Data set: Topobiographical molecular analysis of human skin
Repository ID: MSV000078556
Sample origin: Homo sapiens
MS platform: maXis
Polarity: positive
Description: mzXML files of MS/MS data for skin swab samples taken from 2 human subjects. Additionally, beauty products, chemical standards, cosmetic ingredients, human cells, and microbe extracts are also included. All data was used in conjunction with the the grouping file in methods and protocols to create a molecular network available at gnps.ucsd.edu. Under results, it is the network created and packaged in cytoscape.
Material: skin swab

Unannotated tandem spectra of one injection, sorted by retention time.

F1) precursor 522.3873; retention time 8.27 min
{"ions": [[115.109,513],[173.153,653],[510.891,707],[511.392,1000],[513.369,650],[513.870,478],[519.405,892],[519.906,457],[520.405,364],[522.385,913]]}

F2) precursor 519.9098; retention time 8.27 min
{"ions": [[115.110,279],[173.153,336],[231.196,236],[269.721,259],[510.891,1000],[511.395,769],[511.896,309],[513.374,508],[513.867,259],[519.908,291]]}

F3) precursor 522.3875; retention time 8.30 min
{"ions": [[173.153,504],[214.155,259],[510.891,693],[511.393,700],[511.888,305],[513.369,664],[513.868,372],[519.401,338],[519.904,479],[522.384,1000]]}

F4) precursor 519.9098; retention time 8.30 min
{"ions": [[173.153,286],[175.132,116],[214.152,141],[231.195,158],[510.892,1000],[511.394,423],[511.895,200],[513.369,359],[513.871,330],[519.902,497]]}

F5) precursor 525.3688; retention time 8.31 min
{"ions": [[173.155,434],[273.200,192],[330.231,202],[513.369,424],[513.875,1000],[514.373,237],[521.883,920],[522.380,591],[522.888,637],[523.392,263]]}

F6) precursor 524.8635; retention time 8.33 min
{"ions": [[115.109,491],[173.151,533],[185.133,567],[214.155,625],[231.194,558],[243.175,508],[289.237,333],[371.240,283],[521.883,300],[524.862,1000]]}

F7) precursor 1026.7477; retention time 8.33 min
{"ions": [[173.152,44],[182.954,42],[288.897,51],[455.829,46],[649.750,44],[849.637,44],[1021.776,89],[1022.780,120],[1023.787,213],[1026.737,1000]]}

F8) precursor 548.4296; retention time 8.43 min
{"ions": [[173.151,243],[233.173,160],[269.715,167],[539.911,698],[540.414,511],[540.915,423],[541.403,173],[542.384,164],[542.897,286],[548.428,1000]]}

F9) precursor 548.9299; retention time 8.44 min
{"ions": [[173.152,144],[231.193,90],[269.720,127],[387.268,154],[539.912,1000],[540.413,604],[540.916,202],[542.388,98],[542.889,108],[548.928,648]]}

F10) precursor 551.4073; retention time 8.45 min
{"ions": [[115.111,264],[173.152,441],[539.910,413],[540.409,597],[542.391,357],[542.893,254],[548.425,561],[548.927,678],[549.429,379],[551.405,1000]]}

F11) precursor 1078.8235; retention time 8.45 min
{"ions": [[115.109,70],[173.153,110],[234.183,104],[345.779,51],[371.207,42],[832.282,44],[997.802,44],[1019.573,44],[1061.809,61],[1078.814,1000]]}

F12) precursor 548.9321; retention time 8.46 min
{"ions": [[115.110,140],[173.152,404],[233.175,181],[539.912,943],[540.414,655],[540.915,289],[542.388,293],[542.892,302],[543.393,147],[548.927,1000]]}

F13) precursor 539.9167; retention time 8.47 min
{"ions": [[115.110,357],[117.092,245],[173.153,652],[174.155,145],[231.195,234],[233.174,159],[269.714,201],[272.196,167],[298.736,254],[539.911,1000]]}

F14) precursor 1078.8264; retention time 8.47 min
{"ions": [[109.075,55],[115.112,73],[152.109,44],[189.155,44],[347.270,48],[708.834,44],[843.527,48],[1044.064,50],[1061.794,78],[1078.815,1000]]}

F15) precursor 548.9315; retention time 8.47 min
{"ions": [[115.111,246],[173.151,411],[269.718,205],[298.739,205],[539.912,1000],[540.414,880],[540.913,363],[542.389,474],[542.892,283],[548.925,952]]}

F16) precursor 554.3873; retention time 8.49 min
{"ions": [[173.152,265],[214.155,118],[542.390,282],[542.886,335],[543.396,182],[550.901,1000],[551.404,899],[551.905,924],[552.409,222],[554.384,596]]}

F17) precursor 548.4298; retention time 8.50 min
{"ions": [[115.111,178],[173.152,401],[231.194,138],[269.719,198],[539.912,957],[540.413,440],[540.914,170],[542.389,388],[542.894,173],[548.424,1000]]}

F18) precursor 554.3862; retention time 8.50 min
{"ions": [[173.151,163],[243.175,167],[542.387,295],[542.891,346],[543.392,288],[550.905,801],[551.404,969],[551.907,1000],[552.406,439],[554.385,608]]}

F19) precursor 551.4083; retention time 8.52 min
{"ions": [[173.154,431],[231.194,178],[539.914,448],[540.412,421],[542.388,246],[542.891,259],[548.425,386],[548.927,565],[549.427,197],[551.406,1000]]}

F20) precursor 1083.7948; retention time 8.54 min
{"ions": [[115.113,223],[131.107,233],[141.119,272],[231.193,204],[232.198,262],[234.174,223],[1078.816,379],[1079.825,1000],[1080.833,486],[1081.745,243]]}

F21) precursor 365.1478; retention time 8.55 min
{"ions": [[283.033,731],[303.257,808],[307.137,1000],[363.180,770]]}

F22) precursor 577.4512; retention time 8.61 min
{"ions": [[115.109,109],[117.093,119],[173.152,151],[214.146,106],[231.192,116],[233.180,109],[568.926,467],[569.435,235],[569.939,265],[577.446,1000]]}

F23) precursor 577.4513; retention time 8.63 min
{"ions": [[173.152,220],[233.174,83],[269.717,105],[298.738,101],[568.934,388],[569.431,347],[569.940,154],[570.441,84],[571.421,89],[577.445,1000]]}

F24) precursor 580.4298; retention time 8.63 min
{"ions": [[173.152,375],[298.735,195],[568.932,545],[569.435,426],[571.413,294],[571.913,212],[577.446,745],[577.946,942],[578.448,494],[580.426,1000]]}

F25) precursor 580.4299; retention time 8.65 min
{"ions": [[173.152,144],[568.932,318],[569.432,360],[569.933,220],[571.409,218],[571.911,195],[577.447,1000],[577.948,767],[578.449,378],[580.427,778]]}

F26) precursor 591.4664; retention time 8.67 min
{"ions": [[173.153,172],[313.254,92],[330.235,106],[365.127,106],[463.352,106],[580.392,95],[582.942,154],[588.903,183],[589.414,103],[591.461,1000]]}

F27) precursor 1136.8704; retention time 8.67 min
{"ions": [[115.111,91],[173.155,56],[215.157,53],[300.880,77],[337.110,56],[377.088,53],[541.790,51],[1007.775,51],[1053.931,56],[1136.865,1000]]}

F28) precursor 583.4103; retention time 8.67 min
{"ions": [[173.151,144],[214.154,132],[571.408,127],[571.912,140],[572.414,130],[579.924,744],[580.425,1000],[580.927,931],[581.430,355],[583.407,373]]}

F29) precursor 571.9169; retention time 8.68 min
{"ions": [[115.110,468],[173.153,1000],[214.151,417],[231.193,457],[233.172,294],[269.718,443],[568.930,962],[569.434,822],[569.935,490],[571.911,525]]}

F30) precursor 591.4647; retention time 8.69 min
{"ions": [[353.071,99],[366.255,99],[540.730,111],[582.945,250],[583.455,131],[588.398,210],[588.915,310],[589.412,214],[589.862,119],[591.461,1000]]}

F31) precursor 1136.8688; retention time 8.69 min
{"ions": [[115.114,64],[117.087,64],[157.132,66],[301.901,58],[361.870,56],[363.017,61],[365.122,58],[1091.684,69],[1119.840,56],[1136.852,1000]]}

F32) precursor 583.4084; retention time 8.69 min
{"ions": [[173.152,148],[185.133,61],[214.151,89],[571.410,154],[571.912,153],[579.925,642],[580.426,1000],[580.927,557],[581.428,140],[583.405,474]]}

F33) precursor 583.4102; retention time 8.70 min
{"ions": [[173.152,183],[243.173,118],[571.405,156],[571.912,239],[572.411,126],[579.923,684],[580.426,1000],[580.926,805],[581.426,250],[583.403,412]]}

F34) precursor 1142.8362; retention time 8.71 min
{"ions": [[107.961,280],[139.910,268],[265.953,305],[293.885,244],[351.205,268],[601.832,268],[1137.842,341],[1138.860,1000],[1139.850,914],[1140.879,463]]}

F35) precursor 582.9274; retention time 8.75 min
{"ions": [[115.109,78],[214.154,101],[571.411,281],[571.920,155],[572.890,361],[573.391,145],[579.923,615],[580.426,1000],[580.924,567],[581.425,214]]}

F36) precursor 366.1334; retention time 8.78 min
{"ions": [[141.109,126],[240.897,126],[243.094,245],[366.138,1000]]}

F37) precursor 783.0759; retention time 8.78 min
{"ions": [[115.111,103],[117.088,106],[173.154,156],[231.193,98],[233.182,88],[311.213,96],[365.133,90],[780.591,984],[781.096,1000],[783.074,600]]}

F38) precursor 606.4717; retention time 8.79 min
{"ions": [[594.899,242],[595.396,142],[597.381,160],[597.873,185],[597.954,334],[598.375,149],[598.453,391],[598.963,253],[603.943,139],[606.466,1000]]}

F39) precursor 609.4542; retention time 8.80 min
{"ions": [[115.111,173],[175.130,218],[310.246,162],[597.963,463],[598.452,341],[600.435,201],[606.466,1000],[606.972,921],[607.415,296],[607.471,363]]}

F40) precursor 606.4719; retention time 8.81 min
{"ions": [[173.152,134],[231.195,66],[594.903,64],[595.400,82],[597.954,354],[598.453,210],[598.952,109],[600.435,105],[600.935,149],[606.467,1000]]}

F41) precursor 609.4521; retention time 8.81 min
{"ions": [[173.153,298],[233.172,135],[597.957,182],[598.459,394],[598.959,200],[600.430,131],[606.467,872],[606.970,1000],[607.470,352],[609.447,724]]}

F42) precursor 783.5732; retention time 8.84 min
{"ions": [[115.113,121],[117.091,101],[173.150,202],[365.132,156],[366.137,125],[772.061,121],[780.591,868],[781.095,1000],[781.598,486],[783.579,541]]}

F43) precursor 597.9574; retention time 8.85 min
{"ions": [[115.111,230],[117.088,151],[173.153,595],[174.161,204],[231.194,324],[233.173,198],[269.718,183],[298.737,157],[405.324,130],[597.956,1000]]}

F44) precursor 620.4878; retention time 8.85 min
{"ions": [[117.089,96],[124.081,100],[415.228,140],[609.421,100],[611.970,136],[612.464,125],[616.928,103],[617.434,232],[617.933,140],[620.484,1000]]}

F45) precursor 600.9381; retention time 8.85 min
{"ions": [[115.110,346],[117.090,546],[173.153,644],[231.194,346],[233.174,330],[272.199,252],[597.956,1000],[598.453,755],[598.956,546],[600.936,333]]}

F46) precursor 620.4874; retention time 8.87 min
{"ions": [[115.108,58],[269.724,58],[608.422,65],[611.968,91],[612.473,55],[612.991,55],[616.935,85],[617.436,143],[617.934,183],[620.483,1000]]}

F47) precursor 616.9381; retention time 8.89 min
{"ions": [[115.110,161],[117.091,151],[173.153,215],[219.209,156],[231.193,134],[611.968,349],[612.468,183],[613.425,253],[614.447,140],[616.932,1000]]}

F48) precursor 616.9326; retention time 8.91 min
{"ions": [[173.149,188],[178.094,116],[227.208,164],[261.105,116],[337.110,121],[567.730,121],[608.432,188],[608.918,256],[613.407,222],[616.929,1000]]}

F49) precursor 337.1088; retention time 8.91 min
{"ions": [[254.869,852],[268.960,1000],[295.226,926]]}

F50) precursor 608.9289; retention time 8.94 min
{"ions": [[115.111,120],[173.153,197],[298.738,71],[597.955,322],[598.455,198],[598.956,142],[600.433,124],[600.934,69],[606.467,1000],[606.969,761]]}

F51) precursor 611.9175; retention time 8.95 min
{"ions": [[115.111,43],[173.150,47],[214.152,50],[231.196,57],[600.431,90],[600.932,176],[608.946,1000],[609.447,668],[609.949,446],[611.924,554]]}

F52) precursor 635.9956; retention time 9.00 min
{"ions": [[115.109,72],[173.150,199],[180.112,72],[233.177,67],[626.981,139],[627.490,139],[627.986,67],[629.464,87],[630.955,67],[635.990,1000]]}

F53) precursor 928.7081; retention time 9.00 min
{"ions": [[117.089,74],[168.109,69],[176.029,74],[227.201,1000],[228.201,118],[229.206,88],[871.203,82],[926.201,82],[926.707,85],[928.695,618]]}

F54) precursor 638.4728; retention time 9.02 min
{"ions": [[173.152,147],[233.171,76],[626.974,138],[627.477,194],[627.979,88],[629.447,103],[635.487,1000],[635.989,653],[636.492,329],[638.466,900]]}

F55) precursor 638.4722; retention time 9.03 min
{"ions": [[115.110,97],[117.090,106],[173.152,165],[626.977,233],[627.477,244],[627.979,108],[635.489,856],[635.990,924],[636.494,515],[638.467,1000]]}

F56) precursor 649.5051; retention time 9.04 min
{"ions": [[173.157,91],[337.102,324],[338.102,109],[626.976,135],[630.825,95],[645.947,109],[646.449,185],[646.945,135],[647.959,142],[649.506,1000]]}

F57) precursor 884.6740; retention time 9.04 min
{"ions": [[125.002,49],[135.110,51],[225.185,56],[227.199,1000],[228.203,156],[290.169,45],[411.888,56],[738.436,60],[883.168,47],[884.663,397]]}

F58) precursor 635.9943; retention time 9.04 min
{"ions": [[115.110,110],[117.090,90],[173.152,130],[231.196,56],[233.173,37],[626.975,171],[627.475,194],[627.977,99],[629.447,65],[635.990,1000]]}

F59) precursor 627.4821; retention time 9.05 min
{"ions": [[115.111,690],[173.152,745],[174.156,264],[231.193,582],[269.719,766],[289.237,243],[299.242,301],[328.261,238],[349.260,293],[627.477,1000]]}

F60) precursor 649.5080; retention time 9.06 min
{"ions": [[190.937,78],[337.102,181],[640.974,80],[641.474,96],[645.951,83],[646.465,124],[646.956,78],[647.411,104],[647.462,114],[649.504,1000]]}
